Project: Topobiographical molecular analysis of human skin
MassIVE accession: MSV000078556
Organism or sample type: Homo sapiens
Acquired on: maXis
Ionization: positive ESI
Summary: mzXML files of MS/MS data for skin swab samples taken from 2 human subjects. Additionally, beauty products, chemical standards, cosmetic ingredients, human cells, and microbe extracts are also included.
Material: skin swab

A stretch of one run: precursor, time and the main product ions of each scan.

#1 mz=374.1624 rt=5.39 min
372.3098, 21 | 372.2513, 10 | 372.0965, 8 | 357.2259, 5 | 356.2029, 10 | 340.2192, 5 | 337.2384, 6 | 278.0283, 6 | 268.2699, 6 | 255.2409, 6 | 249.1498, 6 | 221.1236, 5 | 189.1581, 5 | 181.0572, 6 | 150.0620, 18 | 149.0582, 100 | 109.0686, 5 | 106.0347, 6 | 105.0338, 14 | 93.0711, 5

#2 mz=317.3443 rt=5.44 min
315.1837, 5 | 151.0589, 5 | 150.0625, 17 | 149.0583, 100 | 105.0322, 35

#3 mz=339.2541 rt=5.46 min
339.2498, 17 | 337.2330, 6 | 337.1036, 100

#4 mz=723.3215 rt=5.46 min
703.4449, 4 | 646.3083, 4 | 645.2994, 11 | 463.1369, 4 | 413.2889, 4 | 411.2292, 5 | 410.2057, 5 | 409.1933, 15 | 339.2497, 8 | 338.1053, 16 | 337.2269, 9 | 337.1028, 100 | 335.2185, 9 | 265.1363, 4 | 208.0799, 4 | 199.1468, 4 | 181.1026, 4 | 165.1341, 5 | 154.0766, 5

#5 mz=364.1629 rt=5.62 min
364.1601, 100 | 362.2752, 9 | 350.1331, 9 | 323.1625, 9 | 316.3933, 9 | 313.1799, 7 | 229.1810, 9 | 218.1623, 7 | 191.1237, 8 | 175.1117, 8 | 165.0806, 7 | 145.0474, 7 | 144.1007, 9 | 143.0811, 7 | 139.0761, 7 | 127.1086, 10 | 111.0417, 8 | 107.0865, 9 | 105.0329, 10

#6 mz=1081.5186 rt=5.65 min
1081.5099, 100 | 870.6790, 5 | 869.7640, 5 | 793.7018, 6 | 775.3697, 6 | 643.2838, 5 | 569.7165, 6 | 531.1655, 5 | 478.2202, 5 | 389.1746, 8 | 330.7007, 7 | 309.1313, 6 | 292.1530, 6 | 281.1364, 5 | 262.1309, 6 | 241.1251, 6 | 235.1241, 5 | 218.1093, 9 | 217.1044, 26 | 209.0963, 5 | 199.0994, 8 | 173.0788, 22 | 157.0772, 6 | 156.0720, 6 | 155.0689, 44 | 127.0705, 8 | 111.0459, 8 | 109.0956, 6

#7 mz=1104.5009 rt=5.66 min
1104.4911, 100 | 1102.8812, 2 | 1102.3120, 2 | 1101.5380, 2 | 1101.5132, 2 | 1100.5380, 5 | 1099.5576, 2 | 943.7520, 2 | 803.3818, 1 | 796.6899, 1 | 650.3119, 2 | 573.6572, 2 | 562.7855, 2 | 562.2542, 2 | 493.2271, 1 | 479.3338, 2 | 437.2177, 2 | 411.1938, 2 | 409.2207, 2 | 390.1786, 3 | 336.8865, 2 | 329.1406, 2 | 261.1211, 2 | 173.0798, 5 | 157.0736, 2 | 155.0674, 2 | 133.0674, 2 | 113.1233, 2

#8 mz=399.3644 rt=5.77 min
399.3597, 10 | 397.2933, 9 | 397.1476, 5 | 354.1403, 8 | 339.8968, 8 | 339.2337, 7 | 328.1462, 8 | 320.1639, 8 | 319.2503, 7 | 315.1958, 7 | 308.1369, 6 | 298.3069, 7 | 297.2964, 26 | 296.2923, 100 | 293.1465, 7 | 257.1114, 7 | 240.0829, 7 | 227.1240, 9 | 197.1097, 7 | 193.1163, 7 | 190.0726, 8 | 161.9966, 7

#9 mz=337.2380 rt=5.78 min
337.2343, 100 | 335.2207, 34 | 335.1776, 40 | 229.2142, 22 | 212.1985, 21 | 159.1147, 23 | 123.0090, 21

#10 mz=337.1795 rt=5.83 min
335.2217, 100 | 335.1866, 58 | 335.1190, 68 | 319.2784, 87 | 303.2152, 65 | 297.1013, 65 | 289.2243, 71 | 209.1165, 61 | 207.1460, 65 | 163.1448, 65 | 105.0698, 52

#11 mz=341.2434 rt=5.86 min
339.2485, 11 | 339.2218, 16 | 339.1079, 19 | 324.1579, 9 | 322.2767, 10 | 311.1635, 10 | 296.2877, 10 | 273.1599, 14 | 184.1224, 13 | 170.9742, 11 | 168.1034, 11 | 164.0774, 7 | 163.0739, 92 | 155.1025, 10 | 143.1048, 10 | 139.0877, 11 | 138.0875, 100 | 125.0925, 10 | 109.0998, 9 | 105.0336, 23 | 100.9333, 10

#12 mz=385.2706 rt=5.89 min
385.2648, 100 | 383.2703, 7 | 383.1920, 5 | 369.1906, 5 | 347.2596, 7 | 341.1844, 5 | 331.1963, 5 | 301.2038, 6 | 288.0591, 6 | 283.2372, 6 | 277.1074, 6 | 267.1960, 8 | 240.2417, 7 | 239.1749, 6 | 239.1410, 6 | 182.1099, 11 | 141.0890, 9 | 138.0884, 5 | 125.0036, 5 | 117.0972, 5 | 105.0655, 6

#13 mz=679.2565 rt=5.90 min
677.3396, 9 | 502.5481, 5 | 422.2210, 5 | 407.2221, 5 | 366.1384, 16 | 365.1335, 60 | 341.2066, 8 | 338.1060, 12 | 337.7632, 4 | 337.2325, 7 | 337.1716, 5 | 337.1039, 100 | 333.1859, 4 | 329.1770, 5 | 329.1482, 5 | 275.1683, 9 | 250.0828, 4 | 236.8103, 4 | 227.2020, 4 | 227.1326, 5 | 219.1120, 5 | 218.1037, 5 | 209.1379, 5 | 178.9873, 4 | 141.0999, 4 | 133.0882, 5 | 127.0795, 5 | 109.0999, 5

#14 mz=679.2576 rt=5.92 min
677.2756, 6 | 652.0481, 6 | 643.4006, 6 | 487.1797, 6 | 455.3110, 6 | 450.7408, 6 | 395.6572, 5 | 366.1357, 19 | 365.1339, 55 | 349.1781, 5 | 339.1116, 9 | 338.1058, 17 | 337.1949, 6 | 337.1039, 100 | 335.2124, 14 | 309.1681, 8 | 273.1373, 6 | 262.0444, 6 | 233.1441, 7 | 223.1328, 6 | 205.1225, 6 | 199.2172, 6 | 177.1065, 8 | 173.1338, 5 | 133.0952, 5 | 127.0751, 6 | 115.0752, 6 | 99.0587, 5

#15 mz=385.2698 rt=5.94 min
385.2649, 100 | 383.2549, 6 | 383.2160, 5 | 383.1183, 4 | 346.1750, 6 | 341.2360, 6 | 339.6952, 6 | 331.3267, 5 | 326.2832, 6 | 264.1210, 6 | 247.1674, 5 | 243.0710, 5 | 242.0740, 6 | 228.0988, 6 | 197.0981, 7 | 196.0942, 34 | 191.0909, 6 | 153.1305, 6 | 151.0000, 5 | 138.0877, 26 | 123.0839, 7

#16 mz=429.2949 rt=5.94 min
429.2899, 100 | 427.3495, 5 | 427.2646, 4 | 427.1052, 4 | 411.2690, 8 | 371.9241, 6 | 371.1028, 5 | 370.1739, 5 | 353.2049, 5 | 329.1950, 5 | 323.3137, 5 | 319.1011, 5 | 302.2227, 6 | 296.1120, 6 | 263.0106, 5 | 227.1570, 5 | 225.1508, 5 | 196.0938, 15 | 182.0699, 5 | 171.0784, 7 | 139.1114, 6 | 138.0815, 6

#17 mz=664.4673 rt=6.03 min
664.4630, 100 | 648.4484, 9 | 647.4375, 15 | 643.7374, 10 | 605.3251, 10 | 506.8263, 9 | 498.1447, 8 | 476.3219, 8 | 475.2984, 9 | 403.2659, 10 | 366.1413, 11 | 365.1303, 26 | 362.1267, 8 | 342.9860, 8 | 321.2387, 14 | 319.1895, 8 | 301.9217, 9 | 291.2734, 8 | 259.1746, 10 | 234.1891, 9 | 233.1894, 14 | 210.1411, 8 | 196.1420, 9 | 164.1162, 8 | 149.0954, 12 | 147.0776, 9 | 133.0903, 8 | 132.0716, 9

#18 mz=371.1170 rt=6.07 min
369.1259, 9 | 368.1423, 15 | 362.6763, 7 | 353.3061, 7 | 335.2610, 7 | 318.0114, 6 | 315.0438, 7 | 311.0898, 7 | 310.0959, 8 | 309.0872, 14 | 295.0417, 12 | 293.0325, 8 | 285.0133, 6 | 279.0335, 9 | 278.9937, 7 | 275.0163, 7 | 268.2630, 7 | 267.0205, 6 | 248.9897, 6 | 213.0970, 7 | 212.9832, 6 | 177.0004, 7 | 164.0750, 16 | 163.0732, 100 | 148.9644, 6 | 107.0906, 8 | 106.0365, 17 | 105.0324, 84

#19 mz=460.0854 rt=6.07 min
457.9231, 7 | 414.0721, 13 | 338.0470, 19 | 328.0499, 10 | 323.1585, 19 | 315.9983, 12 | 310.0473, 11 | 309.2071, 26 | 278.0514, 8 | 270.0137, 7 | 265.1715, 7 | 226.0076, 10 | 192.1117, 10 | 191.1052, 100 | 179.1068, 7 | 174.1054, 7 | 173.0956, 13 | 163.0750, 31 | 160.1319, 7 | 153.0886, 7 | 145.0833, 7 | 136.0806, 9 | 135.0785, 34 | 133.0652, 11 | 108.0521, 9 | 107.0470, 19 | 105.0336, 24 | 101.0552, 7

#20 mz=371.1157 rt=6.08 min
371.1129, 41 | 369.1583, 8 | 369.1065, 5 | 368.1429, 4 | 354.2770, 5 | 353.2665, 7 | 353.1863, 5 | 311.1025, 9 | 295.2467, 6 | 291.0631, 5 | 271.0052, 4 | 259.1906, 5 | 253.0130, 8 | 247.0025, 5 | 216.9833, 5 | 206.9971, 8 | 194.9771, 5 | 192.0097, 4 | 184.0117, 4 | 169.9903, 4 | 167.9718, 4 | 165.0030, 5 | 164.0789, 11 | 163.0740, 100 | 162.9569, 4 | 119.0327, 5 | 106.0344, 11 | 105.0319, 39

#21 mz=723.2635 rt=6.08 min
721.4719, 11 | 402.1169, 5 | 384.1189, 7 | 383.1120, 17 | 382.1115, 35 | 381.1078, 100 | 379.1504, 13 | 375.2530, 4 | 243.1514, 4 | 205.1363, 4

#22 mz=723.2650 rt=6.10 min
383.1102, 16 | 382.1114, 28 | 381.1081, 100 | 366.1301, 4

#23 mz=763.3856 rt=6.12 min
437.0802, 4 | 423.2359, 5 | 422.2336, 24 | 421.2310, 100 | 366.1350, 5 | 365.1345, 15 | 321.1413, 7 | 146.9780, 6

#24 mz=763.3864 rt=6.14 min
761.4318, 9 | 707.2941, 8 | 467.1760, 7 | 437.0805, 13 | 435.0846, 11 | 422.2303, 58 | 421.2298, 100 | 388.1587, 7 | 377.2067, 7 | 367.0130, 10 | 366.2174, 8 | 366.1319, 7 | 365.1361, 34 | 343.1554, 7 | 342.1912, 7 | 331.1672, 7 | 321.1446, 15 | 306.2067, 11 | 298.2538, 8 | 261.1757, 11 | 254.1612, 8 | 221.0509, 7 | 217.1092, 7 | 195.1049, 8 | 177.1141, 7 | 146.9778, 7 | 125.0903, 7 | 105.0308, 16

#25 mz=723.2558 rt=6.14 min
705.7563, 7 | 580.2905, 6 | 531.2615, 6 | 509.2418, 6 | 496.3183, 7 | 470.0984, 6 | 444.7033, 6 | 384.1058, 9 | 383.1124, 19 | 382.1157, 27 | 381.1068, 100 | 380.2479, 6 | 379.2357, 10 | 370.1391, 6 | 366.1718, 6 | 366.1320, 8 | 366.0767, 6 | 365.1285, 10 | 320.2169, 9 | 252.1272, 5 | 251.9220, 7 | 227.1987, 6 | 213.0738, 6 | 210.1210, 5 | 180.0953, 7 | 163.0762, 5 | 158.1004, 6 | 146.1028, 7

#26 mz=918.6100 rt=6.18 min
918.5965, 100 | 915.4991, 18 | 901.5573, 29 | 790.9988, 18 | 789.9870, 73 | 677.9808, 44 | 648.3669, 19 | 566.9554, 24 | 565.9589, 35 | 545.9552, 25 | 453.9446, 49 | 431.9502, 19 | 358.9279, 18 | 350.9708, 21 | 339.9306, 18 | 321.9286, 60 | 319.9220, 24 | 318.9164, 18 | 268.0027, 18 | 247.9348, 27 | 246.9184, 21 | 234.9598, 18 | 229.9221, 20 | 228.2038, 59 | 227.1991, 100 | 153.9830, 18 | 143.9815, 18 | 111.0397, 29

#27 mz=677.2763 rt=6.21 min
496.3273, 4 | 366.1382, 32 | 365.1344, 100 | 337.1036, 11

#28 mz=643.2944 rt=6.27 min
627.4706, 5 | 625.4134, 5 | 601.0779, 4 | 551.2854, 4 | 481.3214, 4 | 451.3107, 4 | 438.7245, 4 | 406.2425, 4 | 382.1155, 4 | 368.1114, 6 | 367.1457, 5 | 366.1396, 33 | 365.1346, 100 | 363.2487, 5 | 351.1945, 4 | 287.1458, 5 | 255.2321, 6 | 243.1084, 4 | 237.0797, 4 | 227.2006, 21 | 195.0175, 4 | 177.1075, 5 | 163.0688, 6 | 157.1200, 4 | 145.1241, 4 | 107.0455, 4

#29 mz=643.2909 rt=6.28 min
627.4670, 4 | 517.2912, 4 | 459.3032, 6 | 382.1293, 7 | 369.0989, 4 | 367.1055, 13 | 366.1391, 20 | 365.1346, 100 | 343.2330, 4 | 259.1044, 4 | 255.2307, 6 | 228.2018, 8 | 227.1991, 20 | 181.1000, 4 | 177.1090, 8 | 128.0653, 4 | 117.0886, 5

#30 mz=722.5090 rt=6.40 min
722.5056, 100 | 706.4955, 19 | 705.4757, 24 | 684.3026, 7 | 589.4023, 7 | 537.3513, 7 | 415.2640, 7 | 389.2331, 7 | 380.1746, 9 | 379.1482, 7 | 366.1286, 7 | 284.1549, 7 | 277.2168, 7 | 265.1689, 11 | 247.1954, 11 | 227.1240, 7 | 210.9261, 7 | 197.0538, 7 | 168.1086, 9 | 161.1096, 7 | 147.1164, 7 | 147.0804, 9 | 145.0977, 6 | 133.0813, 6 | 111.1172, 7 | 107.0866, 6 | 103.0537, 7 | 102.0651, 7

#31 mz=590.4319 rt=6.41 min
590.4238, 100 | 588.3610, 11 | 578.5775, 8 | 574.4087, 17 | 573.4049, 44 | 447.2615, 12 | 365.1418, 7 | 361.2051, 8 | 337.1076, 10 | 291.2276, 11 | 283.1126, 14 | 282.2544, 8 | 274.1664, 7 | 262.1117, 9 | 248.7858, 9 | 247.2065, 9 | 239.1380, 8 | 212.1404, 8 | 211.1223, 8 | 193.1217, 11 | 177.1079, 9 | 175.0985, 7 | 149.0964, 13 | 141.1163, 7 | 133.0842, 20 | 121.0980, 10 | 119.0826, 7 | 102.0670, 8

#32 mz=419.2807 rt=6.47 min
419.2746, 100 | 417.2544, 4 | 385.2503, 4 | 381.0977, 4 | 371.1981, 3 | 362.1240, 4 | 340.2707, 4 | 331.2189, 4 | 331.0372, 5 | 308.1409, 5 | 256.0731, 4 | 251.1655, 5 | 228.0808, 6 | 163.0762, 9 | 144.1056, 5 | 141.1140, 4 | 105.0321, 12

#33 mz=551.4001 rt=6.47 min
551.3928, 100 | 549.8943, 20 | 549.3130, 8 | 548.3821, 9 | 545.8602, 11 | 545.3625, 16 | 544.8805, 8 | 543.8715, 12 | 542.8835, 37 | 538.3195, 7 | 530.1857, 7 | 528.3378, 7 | 509.0538, 9 | 488.7780, 9 | 459.2851, 9 | 429.3107, 7 | 350.1853, 8 | 335.2066, 8 | 298.7315, 6 | 289.1518, 7 | 287.1421, 6 | 223.1059, 8 | 177.1095, 11 | 169.1944, 6 | 159.1172, 7 | 153.0174, 9 | 133.0835, 17 | 127.1468, 7

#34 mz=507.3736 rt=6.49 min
507.3682, 58 | 505.8586, 11 | 505.3211, 6 | 501.8343, 15 | 501.3329, 19 | 499.8584, 9 | 499.3541, 27 | 498.8553, 60 | 490.3353, 5 | 487.2958, 6 | 446.3320, 5 | 430.3206, 21 | 429.3170, 100 | 425.3684, 11 | 424.3626, 19 | 417.7310, 7 | 414.7579, 8 | 408.3387, 5 | 407.3377, 8 | 406.7437, 5 | 333.1876, 6 | 318.2139, 5 | 283.8199, 4 | 257.2408, 4 | 221.1355, 12 | 218.1008, 5 | 177.1099, 6 | 133.0850, 17

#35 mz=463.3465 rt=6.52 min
463.3412, 97 | 461.8341, 9 | 461.2885, 6 | 458.3127, 6 | 457.8092, 21 | 457.3041, 64 | 456.8238, 5 | 455.8292, 20 | 455.3293, 54 | 454.8268, 100 | 446.8062, 6 | 446.3185, 7 | 443.2333, 5 | 373.2133, 8 | 371.2284, 6 | 370.7359, 19 | 362.7216, 6 | 362.2230, 16 | 357.7746, 7 | 317.6939, 7 | 295.6853, 9 | 265.1644, 6 | 230.1543, 10 | 221.1376, 8 | 210.1157, 8 | 177.1095, 9 | 169.1931, 8 | 133.0842, 10

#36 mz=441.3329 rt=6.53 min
441.3278, 39 | 439.3777, 9 | 438.3701, 8 | 436.2948, 10 | 435.7910, 26 | 435.2917, 51 | 434.8227, 9 | 434.3208, 6 | 433.8157, 12 | 433.3164, 53 | 432.8158, 100 | 424.3051, 11 | 422.3538, 8 | 421.3497, 14 | 389.2880, 6 | 351.7030, 8 | 351.1974, 16 | 348.7207, 10 | 340.7059, 6 | 340.2091, 17 | 336.2740, 6 | 335.7529, 12 | 298.1724, 7 | 232.1331, 9 | 221.1430, 6 | 177.1113, 6 | 133.0847, 18 | 117.0908, 7

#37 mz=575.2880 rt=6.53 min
575.2803, 100 | 573.3973, 18 | 573.1102, 8 | 560.3831, 9 | 560.3267, 8 | 555.4362, 9 | 531.3858, 8 | 497.4207, 8 | 495.3827, 8 | 461.7691, 9 | 456.2445, 8 | 447.2859, 8 | 416.7278, 8 | 354.7391, 10 | 337.1047, 30 | 321.1429, 8 | 293.2145, 8 | 234.1225, 8 | 222.0144, 8 | 209.1310, 9 | 163.0751, 15 | 162.0877, 9 | 149.0614, 22 | 144.0769, 7 | 142.9395, 12 | 125.9346, 8 | 105.0350, 16 | 90.1276, 8

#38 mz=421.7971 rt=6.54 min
420.2873, 30 | 419.2756, 11 | 414.7859, 12 | 414.2790, 22 | 413.7785, 36 | 413.2795, 100 | 411.7991, 19 | 411.2982, 23 | 410.7976, 42 | 407.3265, 13 | 402.2833, 10 | 340.7121, 13 | 340.2027, 12 | 329.1842, 61 | 327.2151, 11 | 318.6921, 10 | 318.1914, 20 | 309.1910, 13 | 265.1605, 13 | 257.2465, 17 | 243.1455, 14 | 232.1281, 18 | 221.1371, 24 | 210.1173, 18 | 199.1277, 18 | 177.1109, 15 | 163.0747, 17 | 133.0840, 30

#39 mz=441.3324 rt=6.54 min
439.8233, 49 | 439.3764, 20 | 435.7961, 45 | 435.2917, 95 | 433.8166, 26 | 433.3160, 100 | 432.8148, 95 | 423.3617, 26 | 422.3554, 24 | 421.3494, 77 | 417.8568, 20 | 407.2485, 19 | 351.1957, 34 | 349.2314, 23 | 348.7183, 41 | 341.2726, 18 | 341.2028, 20 | 336.2776, 17 | 329.1877, 20 | 318.6891, 18 | 272.1882, 17 | 265.1591, 18 | 243.1487, 36 | 202.1829, 17 | 163.1093, 17 | 133.0860, 42 | 123.1125, 17 | 117.0886, 17

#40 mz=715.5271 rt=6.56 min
715.5256, 100 | 699.5031, 10 | 671.4739, 10 | 547.3304, 28 | 525.2940, 13 | 459.2708, 10 | 441.2571, 13 | 397.2431, 11 | 389.3350, 12 | 353.2175, 21 | 310.1838, 12 | 309.1910, 15 | 301.2704, 28 | 283.1806, 11 | 265.1610, 35 | 257.2468, 70 | 233.1753, 17 | 221.1365, 22 | 215.1622, 11 | 214.2218, 12 | 213.2207, 13 | 177.1101, 45 | 175.1305, 13 | 175.0960, 14 | 169.1958, 11 | 161.1153, 13 | 157.1216, 15 | 133.0838, 49

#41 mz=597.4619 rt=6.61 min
584.4407, 16 | 583.4398, 100 | 415.2515, 13 | 309.1890, 5 | 301.2695, 12 | 257.2444, 15 | 231.1929, 4 | 221.1364, 12 | 177.1110, 13 | 173.1523, 5 | 133.0841, 20

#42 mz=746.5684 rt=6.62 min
746.5601, 100 | 744.4879, 4 | 740.1273, 4 | 738.9973, 4 | 730.5248, 10 | 729.5364, 13 | 650.4523, 20 | 649.4468, 45 | 631.4371, 5 | 579.6207, 4 | 558.6947, 4 | 547.3269, 6 | 478.0944, 4 | 437.8210, 5 | 315.2944, 4 | 305.8627, 4 | 283.2574, 6 | 271.2586, 4 | 265.1710, 4 | 257.1304, 4 | 208.1259, 4 | 199.1245, 4 | 189.0433, 4 | 177.1084, 5 | 169.1077, 4 | 134.0878, 7 | 133.0845, 5 | 129.0685, 4

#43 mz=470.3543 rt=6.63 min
468.3855, 23 | 453.3660, 7 | 452.3655, 37 | 451.3605, 100 | 407.3309, 4 | 362.7182, 5 | 362.2185, 7 | 301.2703, 8 | 284.1763, 5 | 283.1739, 23 | 265.1623, 5 | 258.2480, 7 | 257.2462, 17 | 221.1364, 9 | 213.2183, 7 | 195.1205, 4 | 177.1109, 14 | 169.1931, 7 | 133.0848, 22

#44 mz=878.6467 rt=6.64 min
878.6400, 100 | 874.5335, 4 | 870.4928, 4 | 862.6054, 8 | 861.6179, 10 | 828.6776, 4 | 782.5146, 5 | 781.5201, 9 | 777.5526, 6 | 773.5826, 4 | 763.5292, 6 | 681.3528, 4 | 608.2885, 4 | 547.3193, 6 | 522.3497, 4 | 365.1426, 4 | 333.0876, 4 | 283.2675, 9 | 265.1655, 4 | 264.9518, 4 | 227.2317, 4 | 221.1324, 4 | 177.1120, 4 | 155.0951, 5 | 155.0728, 4 | 142.0982, 4 | 133.0889, 9 | 101.0552, 4

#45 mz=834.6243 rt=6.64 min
834.6136, 100 | 831.0315, 3 | 830.0231, 3 | 827.5790, 2 | 818.5926, 3 | 817.5828, 9 | 738.5083, 7 | 737.5017, 8 | 734.5339, 3 | 719.4760, 5 | 647.3090, 2 | 629.3019, 2 | 597.1015, 3 | 590.8799, 2 | 539.4361, 2 | 503.3057, 2 | 481.2641, 2 | 309.1908, 2 | 306.6767, 2 | 271.2574, 3 | 257.1685, 2 | 234.1497, 3 | 222.1032, 2 | 217.1415, 2 | 183.1983, 2 | 177.1130, 2 | 146.0908, 3 | 133.0862, 3

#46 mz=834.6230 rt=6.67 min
834.6174, 100 | 829.5282, 4 | 827.0640, 3 | 819.5889, 3 | 819.0630, 2 | 818.5961, 5 | 817.5859, 12 | 766.3126, 2 | 738.5018, 8 | 737.5046, 4 | 735.4135, 2 | 733.5527, 3 | 729.5396, 2 | 691.9086, 2 | 619.3821, 2 | 537.7896, 2 | 499.4245, 2 | 499.3435, 4 | 413.2022, 3 | 284.2578, 2 | 267.1704, 3 | 243.1301, 2 | 221.1376, 2 | 186.0892, 2 | 177.1118, 5 | 144.0770, 2 | 133.0859, 4 | 117.0883, 4

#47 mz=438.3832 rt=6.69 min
438.3797, 7 | 423.3556, 8 | 422.3540, 24 | 421.3507, 100 | 417.2557, 5 | 410.2554, 5 | 377.3257, 5 | 355.2741, 5 | 354.1725, 5 | 325.2605, 5 | 286.9906, 5 | 265.1592, 5 | 259.0469, 5 | 243.1486, 6 | 240.1504, 6 | 239.1464, 83 | 221.1379, 10 | 183.2102, 11 | 178.1186, 5 | 177.1127, 7 | 155.0927, 7 | 151.0923, 5 | 140.9984, 6 | 133.0851, 16 | 113.9709, 5 | 113.0579, 5 | 105.0717, 6 | 103.0376, 5

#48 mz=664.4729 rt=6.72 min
664.4692, 100 | 662.5203, 7 | 661.7604, 4 | 645.6815, 5 | 644.4891, 5 | 546.7104, 5 | 489.2747, 4 | 472.6974, 4 | 432.9424, 5 | 398.6958, 5 | 366.2938, 4 | 366.1406, 10 | 365.1329, 36 | 358.2563, 5 | 327.2786, 4 | 325.1974, 26 | 283.2605, 23 | 247.0454, 4 | 221.1315, 7 | 211.1339, 6 | 197.0984, 5 | 191.1293, 4 | 179.1122, 4 | 177.1093, 8 | 173.1153, 4 | 164.0807, 4 | 139.1137, 4 | 117.0907, 4

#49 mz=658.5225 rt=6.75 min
656.3177, 10 | 656.0587, 10 | 655.3887, 11 | 643.4891, 22 | 642.4901, 48 | 641.4810, 100 | 629.3466, 11 | 552.0225, 10 | 504.3200, 15 | 491.3946, 15 | 459.2767, 26 | 358.0793, 10 | 353.2223, 10 | 337.1070, 10 | 315.2911, 28 | 309.1935, 15 | 283.2583, 29 | 279.0867, 10 | 271.2634, 14 | 267.1743, 24 | 227.2278, 10 | 221.1344, 22 | 183.2102, 26 | 177.1118, 20 | 175.0901, 10 | 141.1612, 14 | 133.0835, 25 | 112.0811, 11

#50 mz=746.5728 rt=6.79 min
746.5640, 100 | 740.9982, 2 | 739.4818, 2 | 739.0295, 3 | 731.5550, 3 | 731.5153, 3 | 730.5391, 10 | 730.4660, 3 | 729.5388, 17 | 626.2982, 2 | 547.3265, 4 | 485.2960, 3 | 481.2675, 3 | 457.2187, 3 | 415.2436, 2 | 402.7433, 3 | 315.2956, 3 | 310.2839, 2 | 309.1904, 3 | 283.2619, 7 | 268.2534, 2 | 241.1560, 2 | 232.1431, 3 | 189.0439, 2 | 183.2104, 4 | 133.0822, 8 | 131.0683, 3 | 89.0587, 4

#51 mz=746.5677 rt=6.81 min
746.5620, 100 | 743.4266, 3 | 741.4598, 4 | 739.9484, 3 | 739.0024, 6 | 734.7225, 4 | 730.5505, 11 | 729.5340, 9 | 534.8283, 4 | 433.1946, 4 | 430.1626, 3 | 373.9088, 3 | 309.1924, 4 | 283.2632, 10 | 235.0998, 3 | 221.1374, 7 | 205.1336, 4 | 205.1079, 3 | 201.1156, 3 | 199.1637, 4 | 189.0979, 3 | 188.1013, 3 | 186.0808, 3 | 177.1096, 7 | 175.1345, 3 | 146.0908, 4 | 134.0887, 3 | 133.0813, 7
